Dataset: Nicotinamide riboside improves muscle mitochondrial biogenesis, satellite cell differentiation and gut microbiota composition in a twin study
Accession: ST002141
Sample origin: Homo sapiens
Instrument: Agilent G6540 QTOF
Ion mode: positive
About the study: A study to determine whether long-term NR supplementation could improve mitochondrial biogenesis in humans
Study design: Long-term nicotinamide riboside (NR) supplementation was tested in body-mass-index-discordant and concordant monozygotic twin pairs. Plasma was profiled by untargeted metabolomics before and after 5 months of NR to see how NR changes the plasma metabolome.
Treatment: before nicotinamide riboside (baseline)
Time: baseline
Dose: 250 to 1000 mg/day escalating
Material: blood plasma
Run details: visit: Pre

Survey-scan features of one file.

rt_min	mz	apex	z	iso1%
3.70	273.048	2.4e3	-	-
3.70	600.468	1.1e3	-	-
3.70	304.063	7.1e2	-	-
3.70	282.279	6.8e2	-	-
3.70	203.064	6.3e2	-	-
3.70	347.314	5.0e2	-	-
3.70	157.169	4.4e2	-	-
3.70	158.118	4.2e2	-	-
3.71	526.431	2.8e3	-	-
3.71	614.484	1.6e3	-	-
3.71	168.124	5.7e2	-	-
3.71	248.782	5.6e2	-	-
3.71	103.051	5.3e2	-	-
3.71	402.095	5.3e2	-	-
3.71	378.328	5.1e2	-	-
3.71	861.567	5.1e2	-	-
3.72	239.149	1.0e3	-	-
3.72	122.081	9.4e2	-	-
3.72	707.491	7.3e2	-	-
3.72	237.234	5.9e2	-	-
3.72	372.273	4.0e2	-	-
3.73	658.510	9.6e2	-	-
3.73	351.328	6.8e2	-	-
3.73	111.091	5.5e2	-	-
3.73	485.179	5.3e2	-	-
3.73	565.566	5.1e2	-	-
3.73	257.221	4.1e2	-	-
3.74	333.301	8.1e2	-	-
3.74	428.387	5.3e2	-	-
3.74	195.148	5.1e2	-	-
3.74	365.345	4.5e2	-	-
3.75	226.159	1.3e3	-	-
3.75	227.176	9.7e2	-	-
3.75	557.447	6.5e2	-	-
3.75	122.054	6.3e2	-	-
3.75	358.091	5.5e2	-	-
3.75	272.235	4.1e2	-	-
3.76	284.295	1.9e3	-	-
3.76	286.129	1.4e3	-	-
3.76	537.534	1.0e3	-	-
3.76	202.918	7.1e2	-	-
3.76	308.270	6.6e2	-	-
3.76	708.495	6.1e2	-	-
3.76	363.310	5.5e2	-	-
3.76	105.954	4.7e2	-	-
3.76	331.062	4.4e2	-	-
3.77	439.382	1.3e3	-	-
3.77	226.181	8.1e2	-	-
3.77	309.298	5.3e2	-	-
3.77	133.077	4.8e2	-	-
3.77	256.174	4.2e2	-	-
3.78	310.311	2.9e3	-	-
3.78	672.530	6.4e2	-	-
3.78	585.475	5.4e2	-	-
3.78	174.125	4.4e2	-	-
3.79	132.102	2.9e3	-	-
3.79	350.326	2.1e3	1	21
3.79	556.442	1.4e3	-	-
3.79	311.314	1.1e3	-	-
3.80	483.408	1.2e3	-	-
3.80	428.339	5.8e2	-	-
3.80	242.223	5.0e2	-	-
3.81	497.425	7.8e2	-	-
3.81	204.126	5.8e2	-	-
3.81	280.238	5.2e2	-	-
3.81	116.890	4.7e2	-	-
3.81	408.333	4.0e2	-	-
3.83	482.405	3.3e3	-	-
3.83	541.450	6.5e2	-	-
3.84	181.170	4.4e2	-	-
3.84	251.186	4.2e2	-	-
3.85	239.150	6.1e2	-	-
3.85	283.178	5.8e2	-	-
3.86	188.140	3.0e3	1	19
3.86	325.153	1.2e3	-	-
3.86	243.289	9.1e2	-	-
3.86	128.070	8.0e2	-	-
3.86	309.178	7.3e2	-	-
3.86	113.107	4.3e2	-	-
3.86	170.855	4.3e2	-	-
3.86	116.106	4.1e2	-	-
3.86	344.228	4.0e2	-	-
3.87	166.085	1.7e3	-	-
3.87	230.187	5.9e2	-	-
3.87	81.988	5.5e2	-	-
3.88	285.298	6.6e2	-	-
3.88	158.154	6.4e2	-	-
3.88	144.532	5.2e2	-	-
3.89	615.487	7.1e2	-	-
3.89	351.329	5.4e2	-	-
3.90	391.342	5.8e2	-	-
3.90	111.091	5.3e2	-	-
3.91	628.498	7.6e2	1	34
3.91	199.181	4.0e2	-	-
3.93	377.325	1.1e3	-	-
3.93	244.192	6.9e2	-	-
3.93	290.287	5.1e2	-	-
3.93	364.308	4.1e2	-	-
3.94	251.183	4.4e2	-	-
3.94	422.307	4.3e2	-	-
3.94	688.518	4.2e2	-	-
3.94	150.112	4.0e2	-	-
3.95	96.922	7.6e2	-	-
3.95	200.127	6.1e2	-	-
3.95	234.221	6.1e2	-	-
3.95	428.334	4.9e2	-	-
3.95	196.144	4.6e2	-	-
3.95	708.492	4.4e2	-	-
3.95	659.516	4.2e2	-	-
3.95	272.234	4.0e2	-	-
3.95	141.065	4.0e2	-	-
3.96	199.129	7.5e2	-	-
3.96	114.055	6.6e2	-	-
3.96	702.535	5.7e2	-	-
3.96	257.221	4.8e2	-	-
3.97	424.363	2.5e3	-	-
3.97	192.138	1.9e3	-	-
3.97	364.341	1.5e3	-	-
3.97	453.398	8.1e2	-	-
3.97	557.443	6.4e2	-	-
3.97	281.091	5.9e2	-	-
3.97	565.570	5.3e2	-	-
3.97	195.146	5.0e2	-	-
3.97	358.091	4.0e2	-	-
3.97	319.286	4.0e2	-	-
3.97	601.471	4.0e2	-	-
3.98	308.295	1.3e3	1	24
3.98	276.196	8.9e2	-	-
3.98	226.179	5.1e2	-	-
3.98	325.202	4.5e2	-	-
3.98	453.345	4.4e2	-	-
3.98	200.164	4.1e2	-	-
3.99	227.172	1.1e3	-	-
3.99	584.473	9.6e2	-	-
3.99	139.050	5.8e2	-	-
3.99	428.338	4.7e2	-	-
3.99	290.282	4.5e2	-	-
3.99	211.142	4.2e2	-	-
3.99	145.985	4.1e2	-	-
4.00	198.128	2.6e3	-	-
4.00	228.196	1.8e3	1	22
4.00	311.314	1.4e3	-	-
4.00	122.061	1.0e3	-	-
4.00	664.456	8.7e2	1	26
4.00	242.221	7.3e2	-	-
4.00	498.398	4.1e2	-	-
4.01	130.159	3.3e3	1	10
4.01	178.086	2.7e3	1	21
4.01	125.107	2.5e3	-	-
4.01	468.389	2.1e3	1	37
4.01	193.142	6.8e2	-	-
4.01	707.490	6.5e2	-	-
4.01	210.163	4.1e2	-	-
4.01	440.379	4.0e2	-	-
4.02	288.290	1.8e3	-	-
4.02	181.134	5.6e2	-	-
4.02	280.237	5.6e2	-	-
4.02	422.347	4.3e2	-	-
4.03	337.141	6.5e2	-	-
4.03	300.204	4.9e2	-	-
4.03	223.152	4.2e2	-	-
4.04	289.292	6.6e2	-	-
4.05	512.415	1.8e3	-	-
4.05	139.123	1.4e3	-	-
4.06	140.068	3.0e3	-	-
4.06	261.181	2.9e3	-	-
4.06	698.322	4.0e2	-	-
4.07	273.121	2.4e3	-	-
4.07	644.494	5.9e2	-	-
4.08	283.174	4.2e2	-	-
4.08	204.170	4.2e2	-	-
4.09	158.154	5.9e2	-	-
4.09	356.078	4.4e2	-	-
4.10	121.094	5.5e2	-	-
4.10	601.466	4.7e2	-	-
4.10	155.117	4.7e2	-	-
4.11	151.096	2.2e3	-	-
4.11	174.124	1.6e3	-	-
4.11	143.118	1.1e3	-	-
4.11	239.147	8.6e2	-	-
4.11	557.446	4.9e2	-	-
4.12	179.004	7.2e2	-	-
4.12	153.138	4.1e2	-	-
4.13	80.948	4.7e2	-	-
4.13	672.522	4.0e2	-	-
4.14	266.223	9.9e2	-	-
4.14	157.134	7.2e2	-	-
4.14	316.321	6.5e2	-	-
4.14	365.345	4.3e2	-	-
4.14	107.070	4.1e2	-	-
4.14	150.127	4.1e2	-	-
4.15	227.175	1.1e3	-	-
4.16	124.087	2.2e3	-	-
4.16	212.145	9.9e2	-	-
4.16	280.237	4.9e2	-	-
4.16	295.210	4.0e2	-	-
4.17	679.512	1.0e3	1	44
4.17	111.092	4.5e2	-	-
4.18	395.356	1.1e3	-	-
4.18	175.072	1.1e3	-	-
4.18	336.311	9.0e2	1	31
4.18	115.086	5.3e2	-	-
4.18	382.379	4.6e2	-	-
4.19	130.159	2.6e3	-	-
4.19	378.325	7.1e2	-	-
4.19	157.171	6.4e2	-	-
4.19	440.385	4.9e2	-	-
4.19	237.233	4.5e2	-	-
4.20	565.566	8.9e2	-	-
4.20	257.223	5.9e2	-	-
4.20	229.196	4.2e2	-	-
4.20	724.509	4.0e2	-	-
4.21	84.081	2.9e3	-	-
4.21	409.373	8.7e2	-	-
4.21	309.302	4.7e2	-	-
4.21	237.172	4.4e2	-	-
4.22	210.160	7.3e2	-	-
4.22	251.184	5.5e2	-	-
4.22	262.253	4.5e2	-	-
4.22	372.347	4.3e2	-	-
4.23	246.109	1.2e3	-	-
4.23	496.338	9.6e2	1	42
4.23	322.286	7.5e2	-	-
4.23	224.131	6.8e2	-	-
4.23	199.128	6.6e2	-	-
4.23	114.066	5.7e2	-	-
4.23	409.271	5.7e2	-	-
4.23	601.473	5.6e2	-	-
4.23	181.134	5.0e2	-	-
4.23	224.174	4.2e2	-	-
4.23	210.050	4.2e2	-	-
4.23	529.220	4.1e2	-	-
4.23	343.295	4.1e2	-	-
4.24	131.050	1.9e3	-	-
4.24	149.060	1.7e3	-	-
4.24	828.535	7.0e2	1	78
4.24	243.134	6.8e2	-	-
4.24	103.054	6.3e2	-	-
4.24	226.024	6.2e2	-	-
4.24	557.448	5.3e2	-	-
4.24	243.206	4.5e2	-	-
4.25	391.284	1.4e3	-	-
4.25	128.071	8.0e2	-	-
4.25	171.149	5.4e2	-	-
4.25	153.138	4.7e2	-	-
4.25	251.154	4.5e2	-	-
4.25	131.163	4.0e2	-	-
4.26	242.223	7.6e2	-	-
4.26	285.297	6.4e2	-	-
4.26	185.165	5.6e2	-	-
4.26	96.921	5.5e2	-	-
4.26	211.143	5.0e2	-	-
4.26	402.096	4.9e2	-	-
4.26	217.154	4.7e2	-	-
4.26	350.110	4.0e2	-	-
4.27	129.102	9.2e2	-	-
4.27	312.327	8.2e2	-	-
4.27	336.316	7.8e2	-	-
4.27	381.341	5.5e2	-	-
4.27	153.102	4.4e2	-	-
4.27	365.346	4.0e2	-	-
4.28	228.196	1.9e3	-	-
4.29	103.955	1.8e3	-	-
4.29	244.192	9.1e2	-	-
4.29	311.316	5.7e2	-	-
4.30	394.165	9.2e2	-	-
4.30	794.549	8.3e2	1	54
4.30	312.157	6.9e2	-	-
4.30	172.098	6.1e2	-	-
4.30	364.143	5.6e2	-	-
4.30	409.370	5.5e2	-	-
4.30	203.065	4.8e2	-	-
4.31	384.348	1.0e3	1	33
4.31	736.437	4.1e2	-	-
4.31	570.339	4.0e2	-	-
4.32	337.144	1.5e3	1	25
4.32	59.060	5.3e2	-	-
4.32	425.368	5.2e2	-	-
4.32	538.538	4.4e2	-	-
4.32	105.041	4.2e2	-	-
4.34	432.120	1.2e3	-	-
4.34	249.133	1.0e3	-	-
4.34	158.082	9.0e2	-	-
4.34	475.134	6.2e2	-	-
4.34	628.501	5.5e2	-	-
4.34	402.096	5.1e2	-	-
4.34	251.184	5.0e2	-	-
4.34	378.324	4.8e2	-	-
4.35	409.186	3.3e3	-	-
4.35	144.081	3.3e3	-	-
4.35	132.081	3.3e3	1	17
4.35	143.073	3.1e3	-	-
4.35	118.065	2.7e3	-	-
4.35	130.065	2.4e3	1	17
4.35	227.079	2.0e3	-	-
4.35	249.061	1.9e3	-	-
4.35	142.065	1.6e3	-	-
4.35	115.054	1.4e3	-	-
4.35	265.035	1.3e3	-	-
4.35	688.170	8.8e2	-	-
4.35	541.233	7.7e2	-	-
4.35	247.048	7.2e2	-	-
4.35	157.076	6.2e2	-	-
4.35	234.222	6.1e2	-	-
4.35	160.076	6.0e2	-	-
4.35	704.151	6.0e2	-	-
4.35	376.101	5.7e2	-	-
4.35	199.133	5.6e2	-	-
4.35	598.255	5.3e2	-	-
4.35	350.111	5.2e2	-	-
4.35	544.173	4.4e2	-	-
4.36	192.065	2.3e3	-	-
4.36	117.057	1.8e3	-	-
4.36	176.129	1.7e3	-	-
4.36	170.060	1.4e3	-	-
4.36	473.133	7.7e2	-	-
4.36	520.055	7.4e2	-	-
4.36	867.543	6.5e2	1	50
4.36	568.234	4.7e2	-	-
4.36	122.095	4.5e2	-	-
4.36	289.291	4.2e2	-	-
4.36	253.054	4.2e2	-	-
4.37	375.099	1.3e3	-	-
4.37	227.175	1.2e3	-	-
4.37	446.135	7.2e2	1	44
4.37	222.112	6.6e2	-	-
4.37	425.364	4.6e2	-	-
4.38	115.086	1.7e3	-	-
4.38	70.064	5.3e2	-	-
4.38	196.145	5.1e2	-	-
4.38	198.160	4.0e2	-	-
4.39	168.123	8.5e2	-	-
4.39	212.146	8.3e2	-	-
4.39	96.922	4.9e2	-	-
4.39	111.055	4.2e2	-	-
4.39	272.236	4.2e2	-	-
4.40	239.149	1.2e3	-	-
4.40	363.310	6.6e2	-	-
4.40	156.113	6.1e2	-	-
4.41	359.124	8.9e2	-	-
4.41	176.092	4.2e2	-	-
4.41	131.088	4.2e2	-	-
4.42	380.257	6.6e2	-	-
4.42	208.136	5.9e2	-	-
4.42	428.383	5.7e2	-	-
4.42	702.533	5.3e2	-	-
4.42	309.229	4.6e2	-	-
4.42	139.050	4.5e2	-	-
4.43	171.148	6.0e2	-	-
4.43	283.174	5.3e2	-	-
4.43	358.094	5.2e2	-	-
4.43	188.140	4.9e2	-	-
4.44	142.097	7.8e2	-	-
4.44	109.076	5.7e2	-	-
4.44	237.233	5.7e2	-	-
4.44	62.929	4.2e2	-	-
4.45	162.113	1.4e3	-	-
4.45	217.118	9.1e2	-	-
4.45	707.492	5.8e2	-	-
4.45	266.221	5.7e2	-	-
4.45	262.253	4.6e2	-	-
4.46	224.130	9.3e2	-	-
4.46	208.132	5.5e2	-	-
4.46	288.229	4.8e2	-	-
4.46	111.090	4.1e2	-	-
4.48	114.056	1.4e3	-	-
4.48	382.381	8.9e2	-	-
4.48	112.896	4.5e2	-	-
4.49	158.068	7.7e2	-	-
4.49	392.289	6.0e2	-	-
4.49	312.326	5.7e2	-	-
4.49	435.321	4.6e2	-	-
4.49	96.922	4.4e2	-	-
4.49	312.159	4.1e2	-	-
4.50	263.139	1.4e3	-	-
4.50	644.495	5.6e2	1	45
4.51	333.299	7.6e2	-	-
4.51	272.231	5.3e2	-	-
4.51	628.497	4.9e2	-	-
4.51	141.103	4.6e2	-	-
4.51	708.493	4.5e2	-	-
4.52	160.096	9.8e2	-	-
4.52	316.319	7.3e2	-	-
4.52	203.063	6.2e2	-	-
4.52	109.076	5.5e2	-	-
4.52	195.187	4.2e2	-	-
4.53	244.192	7.7e2	-	-
4.53	229.197	5.3e2	-	-
4.53	224.176	4.7e2	-	-
4.54	428.336	9.1e2	-	-
4.54	408.179	7.5e2	-	-
4.54	197.129	7.1e2	-	-
4.54	251.184	6.6e2	-	-
4.54	538.535	4.0e2	-	-
4.54	69.070	4.0e2	-	-
4.55	248.149	2.1e3	-	-
4.55	794.549	1.1e3	1	61
4.55	469.433	5.8e2	-	-
4.55	257.222	4.6e2	-	-
4.56	256.176	5.7e2	-	-
